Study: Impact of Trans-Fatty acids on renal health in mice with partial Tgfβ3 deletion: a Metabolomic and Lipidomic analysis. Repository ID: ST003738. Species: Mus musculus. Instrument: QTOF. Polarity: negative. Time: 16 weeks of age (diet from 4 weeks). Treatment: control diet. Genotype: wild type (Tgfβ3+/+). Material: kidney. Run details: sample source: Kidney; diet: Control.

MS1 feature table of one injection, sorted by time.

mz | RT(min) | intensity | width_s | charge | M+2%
262.911 | 32.37 | 1.3e3 | 47 | - | -
795.721 | 32.37 | 1.2e3 | 27 | - | -
692.751 | 32.39 | 1.0e3 | 15 | - | -
214.913 | 32.39 | 1.0e3 | 19 | - | -
446.905 | 32.41 | 1.1e3 | 43 | - | -
390.874 | 32.42 | 1.2e3 | 51 | - | -
600.851 | 32.42 | 1.1e3 | 28 | - | -
408.843 | 32.44 | 1.4e3 | 33 | - | -
88.945 | 32.44 | 1.2e3 | 36 | - | -
398.886 | 32.46 | 2.0e3 | 32 | - | -
544.819 | 32.46 | 1.9e3 | 27 | - | -
194.924 | 32.47 | 3.4e3 | 32 | - | -
466.874 | 32.47 | 1.0e3 | 22 | - | -
148.918 | 32.49 | 3.2e3 | 29 | - | -
542.821 | 32.49 | 2.3e3 | 31 | - | -
680.793 | 32.49 | 1.5e3 | 28 | - | -
325.905 | 32.49 | 1.1e3 | 45 | - | -
342.854 | 32.51 | 2.6e3 | 28 | - | -
326.877 | 32.51 | 1.5e3 | 24 | - | -
610.808 | 32.51 | 1.5e3 | 32 | - | -
106.927 | 32.51 | 1.3e3 | 27 | - | -
612.805 | 32.51 | 1.3e3 | 30 | - | -
362.943 | 32.51 | 1.3e3 | 92 | - | -
132.934 | 32.51 | 1.2e3 | 24 | - | -
233.935 | 32.51 | 1.1e3 | 7 | - | -
474.835 | 32.52 | 3.1e3 | 35 | 1 | -
148.941 | 32.52 | 1.4e3 | 47 | - | -
224.996 | 32.52 | 1.3e3 | 49 | - | -
344.857 | 32.52 | 1.2e3 | 17 | - | -
622.765 | 32.52 | 1.1e3 | 28 | - | -
250.145 | 32.52 | 1.1e3 | 46 | - | -
254.986 | 32.54 | 2.0e3 | 54 | - | -
140.995 | 32.54 | 1.1e3 | 64 | - | -
805.985 | 32.56 | 3.5e3 | 773 | - | -
56.964 | 32.56 | 1.1e3 | 27 | - | -
376.926 | 32.57 | 1.3e3 | 50 | - | -
143.949 | 32.57 | 1.2e3 | 10 | - | -
690.751 | 32.57 | 1.1e3 | 30 | - | -
324.884 | 32.59 | 2.9e3 | 36 | - | -
335.862 | 32.59 | 2.5e3 | 14 | - | -
